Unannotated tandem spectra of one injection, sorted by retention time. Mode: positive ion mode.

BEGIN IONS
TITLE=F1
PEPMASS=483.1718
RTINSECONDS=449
139.1423 14
149.1379 15
161.1331 14
179.0679 16
193.0819 15
278.9022 13
303.1486 14
325.0742 14
341.1776 23
347.1933 100
348.1939 21
348.2159 14
353.1378 14
445.1424 17
END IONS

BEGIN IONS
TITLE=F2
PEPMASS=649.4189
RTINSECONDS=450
95.0877 13
283.1494 13
323.2052 10
326.8998 10
337.2704 22
338.2682 14
347.1935 100
348.1937 26
349.2219 13
377.1121 10
409.2964 10
410.2714 11
453.1733 12
494.1430 15
END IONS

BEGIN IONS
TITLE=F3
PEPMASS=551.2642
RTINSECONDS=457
158.9628 10
193.0791 8
220.9359 9
226.9369 7
278.8988 7
309.1239 8
484.2796 8
523.2737 7
531.2417 8
533.2577 17
534.2571 13
535.2630 11
549.2681 8
551.2631 100
END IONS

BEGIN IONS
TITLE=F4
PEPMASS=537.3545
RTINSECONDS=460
107.0142 8
158.9684 7
220.9308 7
231.1363 13
262.9257 7
264.9206 7
307.8770 6
333.2137 6
337.2803 8
349.3084 7
430.7999 6
444.8416 6
477.3302 21
537.3563 100
END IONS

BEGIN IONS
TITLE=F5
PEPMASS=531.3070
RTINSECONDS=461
173.0754 9
203.0247 10
227.1416 10
336.9149 10
352.8772 11
391.8992 13
412.3593 10
421.2330 10
463.2498 10
472.2760 10
487.3226 24
523.2965 9
529.2913 14
531.3094 100
END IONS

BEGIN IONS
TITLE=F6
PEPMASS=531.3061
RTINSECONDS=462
194.9341 15
236.1586 11
288.9124 14
311.1787 12
324.8885 11
363.1647 12
395.1680 12
471.2987 15
472.2973 12
487.3186 18
504.6714 21
507.1334 12
529.2742 12
531.3110 100
END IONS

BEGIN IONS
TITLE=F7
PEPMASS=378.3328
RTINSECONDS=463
91.0545 18
150.0876 24
153.0179 16
169.1094 20
177.0448 16
197.1299 18
219.1033 16
251.1776 17
263.1611 17
293.1767 100
303.1598 17
311.1886 80
329.2034 29
378.3275 17
END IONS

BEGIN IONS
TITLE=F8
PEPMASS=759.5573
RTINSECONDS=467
158.9631 13
352.2421 14
362.9224 11
404.9127 13
409.1810 13
454.2176 15
467.3584 14
476.8762 14
481.2846 12
517.8885 15
555.2304 11
652.1921 14
669.1959 14
759.5607 100
END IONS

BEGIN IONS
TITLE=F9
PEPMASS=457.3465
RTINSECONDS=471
157.1015 19
192.0270 17
207.7587 15
253.1839 14
259.1436 15
347.2090 17
353.1230 14
361.2095 15
380.3578 20
381.1772 14
415.2731 14
415.8614 14
437.1753 16
457.3458 100
END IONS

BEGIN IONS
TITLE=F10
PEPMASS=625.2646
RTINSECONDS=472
343.1951 8
349.2079 9
494.2741 7
521.2521 11
538.2588 41
539.2552 16
565.2462 18
566.2452 17
567.2448 12
567.2504 8
581.2749 10
582.2814 9
607.2579 19
625.2645 100
END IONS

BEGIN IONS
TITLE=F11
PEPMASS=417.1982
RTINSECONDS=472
54.9509 14
121.1008 17
150.1304 22
172.1168 11
248.8892 13
259.1276 16
328.2217 17
349.2082 100
349.2538 18
350.2133 28
351.2817 12
366.3149 14
378.2725 15
414.3304 17
END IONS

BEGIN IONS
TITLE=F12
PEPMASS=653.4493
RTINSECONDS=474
226.9511 22
243.9382 12
339.1581 16
349.2127 100
350.2131 26
351.2006 12
351.2305 13
378.2000 12
379.9127 12
395.2237 15
465.1537 15
502.2871 12
542.8476 16
651.4221 17
END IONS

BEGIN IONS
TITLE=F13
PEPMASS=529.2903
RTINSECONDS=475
109.1058 11
168.9389 9
169.0424 10
191.0610 9
226.9440 14
293.1774 11
311.1898 9
325.1618 10
325.2084 61
326.2161 10
411.2008 12
469.2711 27
470.2912 12
529.2943 100
END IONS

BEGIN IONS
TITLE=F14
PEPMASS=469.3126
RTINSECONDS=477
95.0839 14
117.0657 13
215.8976 9
234.1619 9
345.2054 12
347.2236 11
386.2567 11
401.2670 9
410.2711 10
430.2615 11
437.2956 10
456.9940 11
467.3049 11
469.3131 100
END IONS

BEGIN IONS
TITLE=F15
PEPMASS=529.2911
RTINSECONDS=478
129.9853 13
194.9252 16
226.9489 11
239.9656 11
292.1342 14
305.9652 15
324.8930 14
325.2012 33
366.0175 12
443.8037 15
449.2878 12
458.3181 12
526.4680 12
529.2905 100
END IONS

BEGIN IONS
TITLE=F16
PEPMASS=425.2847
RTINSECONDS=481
121.0945 63
171.1237 63
178.9832 42
213.0972 38
220.9382 100
237.1568 33
247.1815 34
251.1335 35
266.0424 35
267.1896 46
299.1914 51
301.1361 33
339.0002 43
423.2244 36
END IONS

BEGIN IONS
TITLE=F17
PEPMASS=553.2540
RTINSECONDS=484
123.1153 12
186.0947 15
194.9283 23
197.0710 10
201.9566 14
216.9197 11
272.9783 10
301.2047 10
377.2207 12
395.0053 13
399.1893 10
477.1750 10
518.6031 15
553.2575 100
END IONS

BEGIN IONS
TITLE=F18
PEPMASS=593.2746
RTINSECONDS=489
249.2538 2
313.2144 2
437.1841 2
445.1977 2
515.2386 2
518.2363 2
533.2513 4
534.2487 5
562.2935 2
575.2605 3
590.2473 4
591.2615 17
591.4205 2
593.2758 100
END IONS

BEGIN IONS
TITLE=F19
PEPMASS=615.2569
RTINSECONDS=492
97.0992 15
125.0573 16
165.0883 15
197.0891 16
200.9511 19
357.2079 16
361.8874 16
468.1796 15
524.2430 16
539.1342 16
539.2434 100
540.2518 71
541.2510 25
613.3910 15
END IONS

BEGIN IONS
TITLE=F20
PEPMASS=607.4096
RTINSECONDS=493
155.0656 7
200.9491 21
211.0308 9
249.1471 7
250.1725 6
336.9220 8
337.2072 7
363.1800 7
502.3449 9
515.3486 7
516.3536 6
559.2357 6
564.3869 6
607.4140 100
END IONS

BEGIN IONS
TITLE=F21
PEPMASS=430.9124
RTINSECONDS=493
158.9647 100
226.2486 14
226.9504 56
237.9636 13
272.0720 15
283.2573 13
327.2462 12
363.2208 29
365.1892 14
377.3180 12
387.2482 13
390.1793 13
395.3185 13
410.0870 12
END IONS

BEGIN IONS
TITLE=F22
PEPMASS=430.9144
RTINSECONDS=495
158.9613 100
193.0944 17
226.9503 58
277.1301 19
299.2559 17
301.2077 16
311.2902 17
317.1428 16
341.3116 15
365.3061 27
371.2142 16
372.1504 21
428.3276 20
429.2448 23
END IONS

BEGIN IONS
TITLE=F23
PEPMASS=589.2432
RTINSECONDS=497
128.9460 3
301.2104 4
313.2035 3
331.2111 3
511.2079 3
513.2214 5
527.2062 3
529.2217 7
543.2532 4
544.2419 5
545.2546 6
546.2546 4
587.2286 19
589.2448 100
END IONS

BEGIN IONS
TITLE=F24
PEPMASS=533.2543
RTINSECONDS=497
251.1675 9
279.2321 15
295.1881 10
313.2069 13
339.1862 12
405.1917 9
472.3437 10
505.2613 14
506.2596 12
515.2432 74
516.2463 25
518.2307 13
531.2281 10
533.2536 100
END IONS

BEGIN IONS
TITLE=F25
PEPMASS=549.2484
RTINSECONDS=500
107.9653 14
225.1602 12
343.2089 12
376.3917 13
451.3164 14
476.2224 35
483.3559 13
491.3433 12
503.2415 49
504.2485 20
505.2503 12
521.2570 41
547.4435 14
549.2507 100
END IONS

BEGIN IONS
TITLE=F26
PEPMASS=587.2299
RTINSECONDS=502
145.1022 19
196.1251 21
199.0682 19
236.2441 18
256.0934 21
257.1168 23
262.9318 21
483.2156 20
511.4403 21
513.2151 21
528.2485 19
543.2272 30
545.2642 21
587.2304 100
END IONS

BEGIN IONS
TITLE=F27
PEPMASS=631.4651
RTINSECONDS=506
119.0182 10
158.9617 23
203.0210 11
206.8931 10
226.9456 10
250.1842 11
288.9284 19
289.2025 9
327.2263 100
328.2287 20
365.1384 10
366.3821 10
574.4528 10
631.4609 14
END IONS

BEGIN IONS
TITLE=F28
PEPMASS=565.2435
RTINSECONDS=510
119.0863 8
158.9650 8
220.9343 8
226.9501 30
227.9558 12
294.9286 8
359.2247 8
376.9866 10
503.2446 17
505.2276 9
521.2634 12
545.2722 8
563.2335 10
565.2502 100
END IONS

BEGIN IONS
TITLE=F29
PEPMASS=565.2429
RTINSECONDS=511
123.1199 15
131.0817 17
135.0047 15
158.9656 27
226.9493 100
312.8698 14
324.1214 15
467.3710 15
488.2094 14
504.2533 21
521.2556 21
533.4062 15
563.3978 14
565.2428 49
END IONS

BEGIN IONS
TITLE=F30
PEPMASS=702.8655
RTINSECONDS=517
199.8442 18
226.9504 100
227.9523 18
284.1961 23
294.1491 23
294.9427 30
362.9309 80
363.1499 20
363.9316 18
369.9283 17
379.9089 17
430.9143 29
432.2885 19
472.8991 19
END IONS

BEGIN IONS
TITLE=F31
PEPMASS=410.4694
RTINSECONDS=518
107.0488 10
163.0740 11
174.9505 13
176.9754 12
186.2165 11
240.2647 13
242.2816 13
243.2912 17
244.2949 13
308.1867 13
348.3221 11
351.2552 12
376.3199 9
410.4686 100
END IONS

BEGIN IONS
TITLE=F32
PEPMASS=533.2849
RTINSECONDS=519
140.0522 10
152.0563 10
153.0647 12
288.1723 15
289.1774 11
305.2025 13
306.2020 13
308.2741 12
329.1665 23
331.1817 100
332.1819 31
423.1746 17
477.4306 12
490.2703 10
END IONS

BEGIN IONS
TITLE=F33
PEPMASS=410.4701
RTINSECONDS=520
121.0660 6
173.1996 6
185.1377 9
187.0218 8
214.2491 15
227.0064 6
242.2871 6
285.1797 6
307.2345 8
331.3087 8
334.2095 7
335.3966 6
408.3274 6
410.4686 100
END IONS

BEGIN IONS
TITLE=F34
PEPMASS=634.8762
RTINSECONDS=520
150.1169 18
150.1339 16
152.1647 16
158.9635 55
226.9532 100
229.2428 18
294.9356 29
353.2393 17
362.9356 19
410.4778 22
549.2509 21
594.2557 18
631.4420 19
633.3060 17
END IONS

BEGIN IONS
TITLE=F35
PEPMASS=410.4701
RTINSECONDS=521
109.1038 19
129.9929 26
131.0023 18
137.1292 19
165.1656 14
173.0745 14
181.0397 15
195.1348 18
242.2755 14
291.8230 14
309.2202 14
372.8631 19
395.2087 20
410.4690 100
END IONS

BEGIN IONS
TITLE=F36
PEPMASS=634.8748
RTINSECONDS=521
158.9657 24
159.9614 10
200.9490 9
226.9523 100
246.0945 13
267.1675 8
294.9387 9
299.1234 9
357.2206 11
362.9229 16
378.9211 9
415.0806 10
563.3580 8
618.4709 8
END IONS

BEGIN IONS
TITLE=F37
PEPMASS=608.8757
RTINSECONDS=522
135.0050 8
167.9834 11
200.9512 100
202.9571 9
257.1879 8
291.2216 8
301.2163 7
309.2482 8
336.9276 21
339.1961 8
393.2369 10
403.2532 9
459.3227 11
586.7181 8
END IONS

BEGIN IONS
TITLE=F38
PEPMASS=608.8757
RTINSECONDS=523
158.9611 13
177.0663 14
195.0652 17
200.9530 100
203.0732 13
226.9470 24
227.9645 16
242.9356 13
287.1195 14
288.9096 13
310.9196 14
315.2192 13
326.1675 14
336.9283 36
END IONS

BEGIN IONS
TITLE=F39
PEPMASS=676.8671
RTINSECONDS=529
119.0819 13
200.9531 100
226.9630 13
268.9434 12
292.2583 12
336.9270 36
365.2547 17
368.3154 18
404.9239 15
409.2442 12
471.2309 15
607.3750 11
617.3726 16
642.4057 12
END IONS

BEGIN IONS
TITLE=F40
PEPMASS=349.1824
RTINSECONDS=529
128.0601 7
167.0020 11
291.2385 9
322.0081 13
335.1536 13
349.1814 100
END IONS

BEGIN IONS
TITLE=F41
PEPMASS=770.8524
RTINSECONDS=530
158.9633 19
184.0811 18
226.9504 100
243.9416 17
349.2072 21
362.9349 47
373.3168 22
395.2240 45
397.2430 28
430.9167 44
437.3773 21
498.9130 37
594.8691 21
768.5535 19
END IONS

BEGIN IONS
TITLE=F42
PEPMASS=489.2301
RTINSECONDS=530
157.0997 17
172.1252 23
197.1107 19
200.9439 29
209.1139 54
224.1356 100
232.9495 19
255.1021 31
264.9797 41
311.2846 19
377.1118 46
407.1709 17
431.1682 17
487.3862 18
END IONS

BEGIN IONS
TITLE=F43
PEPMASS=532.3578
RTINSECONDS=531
90.9806 14
140.9588 14
150.1269 13
155.1030 13
192.9307 14
226.9518 14
249.1666 13
294.9418 15
348.3090 13
420.2415 14
466.2108 18
530.2272 13
530.4161 14
532.3594 100
END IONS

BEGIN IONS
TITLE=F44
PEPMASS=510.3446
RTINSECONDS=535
158.9657 11
181.1517 9
225.0914 11
270.1482 12
287.1998 10
308.8985 9
369.0710 9
383.2051 9
388.8475 10
404.7921 9
415.3064 9
439.7307 13
451.3163 11
510.3452 100
END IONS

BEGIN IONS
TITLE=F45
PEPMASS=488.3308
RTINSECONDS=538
117.0876 18
150.1217 19
161.0173 21
173.1237 18
200.9597 20
218.9148 17
226.9507 28
241.1516 20
341.2280 21
354.9099 18
397.2278 16
451.7095 25
485.3398 18
488.3352 100
END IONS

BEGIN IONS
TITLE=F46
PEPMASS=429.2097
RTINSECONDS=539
90.9974 16
149.0943 14
158.9625 66
178.9882 15
204.9574 41
226.9457 29
233.1584 14
295.2246 13
317.0827 100
318.0884 49
319.0931 27
320.0871 13
427.3006 15
429.2095 51
END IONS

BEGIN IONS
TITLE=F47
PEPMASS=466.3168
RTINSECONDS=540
158.9630 17
200.9453 14
220.0969 13
329.1962 12
329.2406 78
330.2441 19
341.3894 9
359.2025 11
385.2957 10
429.2052 37
463.3817 9
464.2775 13
464.3474 16
466.3178 100
END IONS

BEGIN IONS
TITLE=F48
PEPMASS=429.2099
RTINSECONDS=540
90.9748 4
158.9622 23
159.9606 5
187.1086 4
204.9583 29
205.9682 4
226.9487 7
258.0682 5
304.2656 4
317.0826 100
318.0876 16
319.0815 10
363.2322 4
429.2091 20
END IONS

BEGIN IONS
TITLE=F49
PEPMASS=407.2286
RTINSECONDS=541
63.0411 8
108.9774 15
133.1011 8
136.9712 100
137.9761 7
138.9670 7
149.0918 6
164.9650 31
166.9652 7
182.9774 8
227.1500 8
237.1041 7
240.9286 8
368.1837 8
END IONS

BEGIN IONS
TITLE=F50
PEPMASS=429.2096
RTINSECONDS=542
123.0359 16
137.0588 26
146.0170 17
158.9631 83
158.9882 17
204.9586 43
205.9729 19
226.9490 27
233.0735 17
317.0834 100
318.0909 28
319.0699 27
427.3036 17
429.2084 31
END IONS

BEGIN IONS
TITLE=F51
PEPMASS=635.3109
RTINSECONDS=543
158.9622 27
216.9231 10
226.9498 100
264.2570 11
291.0444 12
294.9377 10
309.1426 11
323.1549 10
327.2176 11
331.2585 13
352.1599 11
355.2591 17
362.9218 18
633.5272 10
END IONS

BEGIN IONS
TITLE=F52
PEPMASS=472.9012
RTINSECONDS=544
158.9609 14
178.9967 13
200.9518 100
221.9734 17
226.9484 19
226.9738 12
227.1105 14
265.9485 14
403.1885 14
433.2973 16
451.3112 30
452.3575 16
453.3104 16
470.3621 14
END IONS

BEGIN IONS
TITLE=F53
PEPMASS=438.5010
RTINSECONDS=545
173.0794 4
174.9592 5
186.2255 3
193.1546 3
200.9531 4
211.1004 5
214.2457 4
220.9339 3
238.1173 4
242.2811 12
357.1598 4
381.1785 3
436.6859 3
438.5031 100
END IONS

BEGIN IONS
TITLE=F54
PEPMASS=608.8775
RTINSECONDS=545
107.9654 14
158.9634 14
200.9516 100
201.9543 21
217.2047 17
239.1841 13
257.1555 16
268.9364 14
292.9013 14
298.9576 19
334.2418 15
336.9256 14
362.9149 17
517.4163 14
END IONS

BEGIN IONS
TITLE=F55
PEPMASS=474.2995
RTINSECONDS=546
150.9989 16
158.9612 16
171.1242 17
200.9528 26
227.1090 74
229.1013 15
245.1203 21
270.1138 66
272.0989 17
273.1702 15
287.2344 14
347.1848 17
472.2640 17
474.3002 100
END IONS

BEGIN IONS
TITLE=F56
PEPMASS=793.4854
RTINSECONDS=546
199.1503 7
226.9511 8
282.9801 7
294.9387 8
349.2199 7
362.9358 7
362.9610 10
371.2355 7
378.1892 8
563.2777 7
659.1085 7
759.5974 8
776.9958 8
793.4921 100
END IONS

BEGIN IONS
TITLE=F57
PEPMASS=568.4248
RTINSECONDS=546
133.1004 56
147.1120 35
158.9641 39
169.0993 31
171.1213 32
175.1486 69
195.1124 29
198.1388 31
209.1313 24
226.9514 100
239.1771 36
241.1573 32
279.1987 26
338.2621 33
END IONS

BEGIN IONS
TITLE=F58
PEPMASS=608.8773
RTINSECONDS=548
199.1470 14
200.9521 100
201.9485 17
211.1291 15
226.9525 24
227.1775 15
235.1322 15
241.1517 15
242.9445 14
265.1765 14
268.9391 15
307.2262 17
336.9267 24
422.3569 14
END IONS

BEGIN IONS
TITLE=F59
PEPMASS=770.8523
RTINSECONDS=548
123.0802 15
135.1157 13
173.1421 14
189.0879 13
200.9485 19
226.9493 100
265.9613 17
284.2094 14
295.9506 17
307.2231 24
362.9241 56
369.2547 16
429.2078 27
430.9133 41
END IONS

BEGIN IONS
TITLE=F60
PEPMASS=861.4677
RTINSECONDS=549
149.0948 14
200.9516 16
209.7581 14
226.9539 35
242.9304 15
275.1933 17
360.3189 19
371.2466 15
395.9248 20
493.1944 14
657.1882 18
793.4893 100
793.5923 15
794.4890 35
END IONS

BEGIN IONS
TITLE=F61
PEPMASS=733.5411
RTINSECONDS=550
158.9611 12
175.1489 8
226.9543 9
230.9249 8
243.0162 8
280.9847 9
360.3242 21
393.2953 100
394.3008 42
394.8721 9
395.3117 14
396.3197 10
730.6264 8
733.5447 61
END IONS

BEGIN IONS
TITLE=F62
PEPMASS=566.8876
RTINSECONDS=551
135.1137 11
137.0919 12
153.0921 10
158.9619 51
159.1117 18
161.1365 12
184.1188 10
187.1449 11
226.9511 100
294.9402 13
297.1866 11
310.2358 13
311.2357 10
363.9395 12
END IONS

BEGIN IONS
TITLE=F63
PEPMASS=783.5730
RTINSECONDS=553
226.9535 3
301.1387 3
310.9249 4
378.9214 3
379.9098 3
393.2980 100
394.3012 33
395.2973 5
395.3434 3
413.2661 54
414.2685 8
416.3671 3
672.8629 3
779.4724 4
END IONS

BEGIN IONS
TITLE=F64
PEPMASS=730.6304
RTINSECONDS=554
158.9595 13
185.0761 7
226.9525 14
265.9621 8
359.1832 6
378.9135 6
389.2768 9
393.2982 100
394.3028 25
395.3090 10
407.3804 8
421.9125 7
461.1819 8
556.8819 8
END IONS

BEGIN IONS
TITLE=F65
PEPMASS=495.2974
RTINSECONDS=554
158.9627 43
190.9183 10
226.0757 11
226.9489 30
270.1165 9
311.1482 9
343.3391 14
351.2090 11
357.2358 13
361.3401 9
382.8909 12
451.2418 11
493.3542 11
495.3017 100
END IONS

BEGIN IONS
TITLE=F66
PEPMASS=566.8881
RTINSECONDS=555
90.9748 6
105.0673 7
137.0542 8
158.9626 42
171.1263 9
185.1270 7
223.1430 7
226.9488 100
256.1318 8
298.3486 7
314.3041 9
344.2088 8
362.9263 7
422.4468 7
END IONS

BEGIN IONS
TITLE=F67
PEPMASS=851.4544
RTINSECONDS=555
200.9541 17
309.8951 16
344.2457 16
378.9073 16
379.9280 28
446.8951 19
461.1825 100
462.1770 24
463.1780 15
469.2315 17
510.9187 16
514.9005 27
589.3080 15
596.3634 16
END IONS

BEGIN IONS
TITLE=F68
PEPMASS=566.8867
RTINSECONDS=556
121.1058 15
158.9628 71
171.1142 12
199.1488 15
226.9473 100
228.9556 13
237.1618 11
287.1817 11
294.9391 12
310.3493 13
335.2239 12
339.1782 11
393.2931 12
411.2061 13
END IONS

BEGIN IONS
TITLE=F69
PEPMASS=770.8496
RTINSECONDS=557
158.9598 17
226.9496 100
294.9309 34
327.1329 18
336.9278 19
362.9223 63
363.9283 22
430.9094 56
432.9152 20
433.3170 18
438.5152 18
441.7343 18
583.8826 18
634.4758 18
END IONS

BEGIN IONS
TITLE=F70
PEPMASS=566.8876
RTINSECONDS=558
157.1019 6
158.9643 30
161.0123 6
194.1375 7
195.1148 7
213.1262 6
226.9499 100
227.1775 6
227.9531 6
303.2153 6
318.2292 6
323.2369 6
564.3725 6
565.3469 6
END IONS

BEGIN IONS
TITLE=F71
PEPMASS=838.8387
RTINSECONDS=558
158.9708 17
226.9513 35
294.9274 18
362.9225 100
363.9389 17
419.2459 17
430.9144 81
431.9071 18
498.8950 37
566.8622 18
567.9194 18
636.9275 16
678.5928 19
835.4539 19
END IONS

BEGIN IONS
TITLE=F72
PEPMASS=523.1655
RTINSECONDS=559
96.9917 6
113.0211 13
168.0734 10
195.0957 6
209.1128 37
209.1905 7
224.1357 100
225.1429 14
227.1232 13
234.9738 6
242.1461 19
252.8715 7
385.1835 6
477.2199 6
END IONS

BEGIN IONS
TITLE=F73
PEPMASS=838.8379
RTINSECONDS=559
155.9692 17
226.9487 80
231.0881 16
294.9389 17
349.2046 19
362.9276 100
404.9090 17
430.9132 97
432.9116 17
498.9045 32
499.9174 20
572.8349 17
769.4740 20
778.6100 20
END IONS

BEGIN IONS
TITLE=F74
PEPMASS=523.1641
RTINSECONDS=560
170.1207 9
171.1189 9
184.8919 9
209.1152 29
216.9264 8
224.1361 100
225.1357 18
227.1360 9
252.8875 16
290.0746 10
312.3238 19
320.8733 8
340.3695 10
481.3333 10
END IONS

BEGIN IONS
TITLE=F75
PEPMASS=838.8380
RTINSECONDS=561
158.9622 13
226.9500 55
270.0541 13
294.9405 23
362.9267 100
363.9362 12
417.0208 12
430.9137 75
431.9232 27
474.2917 21
498.9002 25
568.4710 15
634.8819 19
769.5141 18
END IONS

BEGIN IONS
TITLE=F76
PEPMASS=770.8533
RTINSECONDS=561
158.9645 18
184.0674 20
226.9472 49
243.9449 19
336.9192 18
362.9255 67
363.0101 17
430.9138 100
498.9011 89
564.8468 20
566.8996 26
636.2812 18
705.2607 18
761.8367 17
END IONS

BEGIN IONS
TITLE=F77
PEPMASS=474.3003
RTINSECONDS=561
97.1015 14
114.9830 11
135.0035 11
159.9915 11
200.9488 44
201.9518 11
227.1067 94
228.1091 25
229.1086 11
230.1060 11
245.1184 11
363.1883 14
419.2672 12
474.3047 100
END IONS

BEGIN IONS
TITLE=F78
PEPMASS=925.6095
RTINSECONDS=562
158.9651 6
226.9527 19
242.9232 8
266.9624 6
310.9126 5
381.2682 6
430.9111 5
474.3007 100
475.3044 28
476.3003 13
499.9132 5
584.6851 5
595.0871 7
922.0034 7
END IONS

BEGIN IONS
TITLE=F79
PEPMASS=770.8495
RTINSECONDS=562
226.9498 100
227.9565 15
228.9663 16
294.9442 24
362.9239 53
379.1145 17
413.2940 15
430.9162 74
431.9290 17
498.8983 42
519.3031 14
521.3051 22
767.9957 15
770.8387 15
END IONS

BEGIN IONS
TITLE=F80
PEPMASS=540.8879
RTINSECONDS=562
132.9594 15
158.9597 12
200.9536 100
211.1237 11
216.8999 12
226.9548 12
227.1094 15
252.3118 14
296.2936 12
474.2991 11
475.3014 12
509.8362 17
537.6166 12
539.3115 11
END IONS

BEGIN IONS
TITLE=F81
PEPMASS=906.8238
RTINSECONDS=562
226.9485 87
227.9495 16
294.9351 22
362.9256 100
430.9158 42
431.9194 40
431.9787 18
453.5355 18
474.3116 18
498.8970 27
529.0952 18
566.8868 18
634.8937 24
769.4860 23
END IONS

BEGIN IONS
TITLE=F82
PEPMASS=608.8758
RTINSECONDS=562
158.9630 14
163.1460 12
200.9523 100
226.9481 33
265.9586 19
271.1967 18
286.0448 18
310.9174 12
328.2664 13
337.2735 16
367.2999 12
378.9183 12
430.9080 12
557.2711 13
END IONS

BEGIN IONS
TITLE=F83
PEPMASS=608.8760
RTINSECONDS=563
123.0844 16
145.1021 18
147.0022 17
147.1156 16
158.9634 15
162.9371 16
200.9503 100
213.1521 16
238.0615 16
273.1954 19
333.2385 18
362.9406 15
446.8958 16
474.2971 18
END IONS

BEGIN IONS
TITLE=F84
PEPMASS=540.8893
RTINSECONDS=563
84.0195 14
116.1097 13
132.9842 18
135.0010 14
150.1265 13
158.9654 15
200.8579 13
200.9516 100
226.9507 16
227.1112 14
358.1790 13
403.1237 15
473.3008 13
474.3027 13
END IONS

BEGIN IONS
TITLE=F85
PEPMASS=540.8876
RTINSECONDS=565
128.9514 14
129.9851 14
158.9687 13
200.9492 100
226.9505 25
227.1049 11
228.1063 12
247.9622 14
336.9271 14
378.9719 11
474.3027 20
537.6453 13
538.5887 11
539.1693 13
END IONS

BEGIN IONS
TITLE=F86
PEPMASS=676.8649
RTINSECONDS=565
129.9885 11
158.9603 14
200.9505 100
226.9488 31
265.9623 20
270.9708 11
336.9279 33
377.2073 14
405.9101 11
431.3799 14
474.3146 16
499.2381 11
656.6796 17
674.5423 17
END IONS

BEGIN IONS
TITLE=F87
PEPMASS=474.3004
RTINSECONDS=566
114.9810 10
134.9985 10
149.1343 10
157.9914 11
158.9617 18
200.9512 33
226.9597 9
227.1089 100
228.1102 18
229.0979 12
270.1148 37
271.1256 9
362.1713 17
474.2969 48
END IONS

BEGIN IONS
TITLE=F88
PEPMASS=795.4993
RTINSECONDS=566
158.9717 8
226.9588 21
251.9461 9
336.9350 8
379.1981 13
381.3008 9
389.3092 12
397.2184 7
430.9227 8
605.3970 10
665.4069 10
667.4241 8
726.4049 9
795.5076 100
END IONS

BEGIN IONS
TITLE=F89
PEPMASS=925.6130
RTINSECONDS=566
200.9581 24
226.9489 39
294.9294 14
362.9219 16
430.9235 31
446.8905 16
447.9192 18
470.3342 14
474.3039 100
475.3017 34
514.8761 17
583.8820 12
922.0181 15
923.0563 13
END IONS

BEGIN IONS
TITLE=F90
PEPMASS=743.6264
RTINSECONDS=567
129.9926 8
158.9684 11
200.9495 23
226.9492 18
227.1056 15
295.1158 8
296.0533 7
336.9298 38
352.3540 7
380.3157 8
404.9210 13
439.3935 10
650.8964 7
743.6318 100
END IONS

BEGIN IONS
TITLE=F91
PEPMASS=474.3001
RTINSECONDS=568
123.1133 16
135.1134 12
149.1335 14
157.9900 15
159.9837 12
174.9459 12
184.8834 14
200.9508 58
227.1073 100
227.1396 17
228.1145 25
431.3246 13
472.3104 14
474.2980 29
END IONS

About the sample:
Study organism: Scleractinia
MS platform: maXis
Preparation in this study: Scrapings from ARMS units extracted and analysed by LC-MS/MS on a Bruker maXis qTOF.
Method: maXis qTOF LC-MS
Material: ARMS unit scrapings
Setting: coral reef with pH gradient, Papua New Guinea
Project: Papua New Guinea pH gradient ARMS
